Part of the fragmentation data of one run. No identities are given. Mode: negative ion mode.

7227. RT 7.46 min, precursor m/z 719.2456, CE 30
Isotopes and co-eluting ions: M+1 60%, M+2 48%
moz:682.6408; y:3 | moz:628.5256; y:4 | moz:267.2336; y:4 | moz:255.2333; y:21 | moz:253.2176; y:29 | moz:241.2184; y:4 | moz:227.2019; y:3 | moz:152.9961; y:3 | moz:117.9289; y:3 | moz:116.9287; y:100

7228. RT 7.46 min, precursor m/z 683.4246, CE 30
moz:506.3237; y:15 | moz:505.3212; y:100 | moz:438.3958; y:3 | moz:426.3952; y:5 | moz:417.2794; y:4 | moz:383.3534; y:7 | moz:337.3487; y:4 | moz:120.9714; y:5 | moz:116.9290; y:4 | moz:75.9459; y:8

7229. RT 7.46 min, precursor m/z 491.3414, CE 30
moz:434.2658; y:15 | moz:433.2637; y:100

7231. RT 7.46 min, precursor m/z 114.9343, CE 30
moz:114.9343; y:100 | moz:97.9315; y:2

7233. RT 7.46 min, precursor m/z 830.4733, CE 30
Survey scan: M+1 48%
moz:771.6389; y:4 | moz:283.2648; y:9 | moz:281.2487; y:14 | moz:279.2331; y:24 | moz:254.2200; y:4 | moz:253.2176; y:23 | moz:117.9290; y:4 | moz:116.9288; y:100 | moz:114.9343; y:3 | moz:99.9260; y:4

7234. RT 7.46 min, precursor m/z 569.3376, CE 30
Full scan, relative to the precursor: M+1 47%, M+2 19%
moz:525.3350; y:4 | moz:524.3368; y:4 | moz:507.3246; y:6 | moz:394.2353; y:6 | moz:393.2350; y:86 | moz:392.2371; y:100 | moz:391.2348; y:65 | moz:314.2746; y:3 | moz:271.2298; y:2

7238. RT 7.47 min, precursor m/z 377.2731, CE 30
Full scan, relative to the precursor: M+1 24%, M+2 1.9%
moz:369.3434; y:75 | moz:310.4095; y:88 | moz:187.5627; y:100 | moz:147.1961; y:90 | moz:124.0956; y:85

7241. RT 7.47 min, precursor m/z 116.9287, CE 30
moz:116.9288; y:100 | moz:99.9260; y:2

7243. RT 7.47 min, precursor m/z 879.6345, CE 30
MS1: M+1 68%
moz:861.5375; y:4 | moz:748.4569; y:26 | moz:747.4561; y:100 | moz:391.2386; y:6 | moz:355.3240; y:10 | moz:303.2339; y:25 | moz:118.9266; y:6 | moz:117.9286; y:22 | moz:116.9288; y:92 | moz:99.9264; y:7

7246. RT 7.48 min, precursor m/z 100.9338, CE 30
moz:100.9338; y:100 | moz:73.0297; y:1

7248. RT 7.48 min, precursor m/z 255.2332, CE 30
moz:255.2332; y:100 | moz:74.9168; y:2

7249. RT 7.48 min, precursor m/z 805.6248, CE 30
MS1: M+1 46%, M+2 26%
moz:759.6174; y:5 | moz:628.5261; y:17 | moz:627.5223; y:100 | moz:503.0560; y:2 | moz:282.2521; y:5 | moz:281.2491; y:8 | moz:255.2336; y:5 | moz:116.9294; y:4

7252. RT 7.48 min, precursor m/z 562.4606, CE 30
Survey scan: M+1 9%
moz:562.4594; y:100 | moz:385.1198; y:1 | moz:384.1220; y:3 | moz:384.0598; y:1 | moz:383.1181; y:1 | moz:352.1958; y:1 | moz:281.2476; y:1 | moz:96.9603; y:4

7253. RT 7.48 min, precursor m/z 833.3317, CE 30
moz:772.6403; y:10 | moz:284.2678; y:6 | moz:283.2646; y:31 | moz:282.2522; y:15 | moz:281.2490; y:86 | moz:255.2334; y:6 | moz:168.0433; y:6 | moz:117.9288; y:9 | moz:116.9288; y:100 | moz:99.9261; y:4

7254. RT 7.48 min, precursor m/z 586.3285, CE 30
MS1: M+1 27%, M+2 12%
moz:541.2539; y:7 | moz:333.2101; y:4 | moz:255.2336; y:4 | moz:254.2206; y:15 | moz:253.2516; y:3 | moz:253.2177; y:100 | moz:253.1830; y:3 | moz:61.9884; y:44

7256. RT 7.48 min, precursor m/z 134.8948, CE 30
moz:134.8950; y:100 | moz:102.9296; y:1

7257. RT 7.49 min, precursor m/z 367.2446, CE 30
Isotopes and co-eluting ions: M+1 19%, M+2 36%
moz:330.1319; y:96 | moz:274.9519; y:100 | moz:52.0063; y:87

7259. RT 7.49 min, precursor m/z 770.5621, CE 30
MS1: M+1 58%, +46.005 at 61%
moz:512.1694; y:4 | moz:454.1656; y:3 | moz:353.3439; y:4 | moz:281.2495; y:3 | moz:279.2337; y:7 | moz:196.8949; y:5 | moz:117.9291; y:4 | moz:116.9287; y:100 | moz:114.9343; y:3 | moz:99.9261; y:3

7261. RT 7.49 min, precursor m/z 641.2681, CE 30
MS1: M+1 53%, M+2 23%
moz:508.3224; y:3 | moz:506.3213; y:2 | moz:505.3214; y:21 | moz:471.2116; y:3 | moz:470.2151; y:3 | moz:464.2769; y:2 | moz:463.2743; y:25 | moz:117.9289; y:4 | moz:116.9287; y:100 | moz:99.9258; y:2

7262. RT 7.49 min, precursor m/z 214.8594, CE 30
moz:214.8597; y:92 | moz:198.8569; y:4 | moz:197.8569; y:100 | moz:134.0075; y:11 | moz:124.8356; y:3 | moz:116.9286; y:24 | moz:114.9344; y:23

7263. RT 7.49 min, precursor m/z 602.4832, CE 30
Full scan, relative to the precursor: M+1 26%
moz:602.4832; y:100 | moz:556.5015; y:2 | moz:555.5120; y:1 | moz:529.1581; y:1 | moz:512.1730; y:2 | moz:443.6754; y:1 | moz:295.6984; y:1 | moz:255.2323; y:1 | moz:241.2176; y:9 | moz:66.9440; y:4

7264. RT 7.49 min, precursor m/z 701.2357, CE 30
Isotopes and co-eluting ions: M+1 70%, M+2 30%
moz:655.6100; y:9 | moz:655.3390; y:19 | moz:654.6091; y:23 | moz:283.2652; y:19 | moz:282.2521; y:11 | moz:281.2490; y:46 | moz:255.2328; y:15 | moz:253.2180; y:15 | moz:152.9959; y:10 | moz:116.9287; y:100

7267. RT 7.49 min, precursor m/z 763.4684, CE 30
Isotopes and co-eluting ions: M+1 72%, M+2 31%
moz:717.5643; y:3 | moz:630.5260; y:4 | moz:628.5254; y:4 | moz:627.5226; y:28 | moz:585.2987; y:6 | moz:584.3036; y:3 | moz:255.2341; y:3 | moz:117.9294; y:5 | moz:116.9288; y:100 | moz:99.9261; y:3

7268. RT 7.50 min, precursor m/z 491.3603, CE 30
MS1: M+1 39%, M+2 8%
moz:436.2652; y:12 | moz:435.2638; y:100 | moz:434.2659; y:38 | moz:283.2660; y:8 | moz:272.8951; y:2 | moz:266.7611; y:3 | moz:95.0813; y:3

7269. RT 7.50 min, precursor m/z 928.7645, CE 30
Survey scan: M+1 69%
moz:928.7667; y:100 | moz:914.5229; y:2 | moz:645.5342; y:2 | moz:627.2549; y:1 | moz:626.2623; y:2 | moz:557.4285; y:3 | moz:353.3436; y:1 | moz:116.9288; y:17 | moz:114.9340; y:1 | moz:96.9604; y:3

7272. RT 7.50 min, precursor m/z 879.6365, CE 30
moz:748.4597; y:28 | moz:747.4564; y:96 | moz:391.2356; y:7 | moz:355.3202; y:9 | moz:303.2316; y:18 | moz:302.2207; y:11 | moz:301.2185; y:19 | moz:117.9289; y:21 | moz:116.9287; y:100 | moz:99.9265; y:8

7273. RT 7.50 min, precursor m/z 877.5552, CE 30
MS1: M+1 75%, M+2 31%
moz:707.4970; y:3 | moz:699.3899; y:2 | moz:461.0994; y:2 | moz:391.2344; y:6 | moz:301.2181; y:20 | moz:117.9287; y:10 | moz:116.9288; y:100 | moz:114.9343; y:3 | moz:99.9260; y:6

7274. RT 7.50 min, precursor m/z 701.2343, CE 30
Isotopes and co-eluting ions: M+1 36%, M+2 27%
moz:655.6124; y:10 | moz:655.3365; y:19 | moz:654.6083; y:24 | moz:283.2647; y:22 | moz:282.2531; y:8 | moz:281.2489; y:43 | moz:255.2331; y:14 | moz:253.2169; y:11 | moz:152.9959; y:15 | moz:116.9287; y:100

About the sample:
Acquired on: Thermo Orbitrap Exploris 120
Study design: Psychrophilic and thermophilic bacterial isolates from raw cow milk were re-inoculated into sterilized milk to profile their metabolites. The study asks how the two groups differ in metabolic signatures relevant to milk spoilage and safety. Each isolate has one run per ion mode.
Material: sterilized milk culture
Treatment: psychrophilic isolate inoculated, 6.5 C for 10 days
Method: negative ion mode
Group: psychrophile
Strain: isolate D73
Data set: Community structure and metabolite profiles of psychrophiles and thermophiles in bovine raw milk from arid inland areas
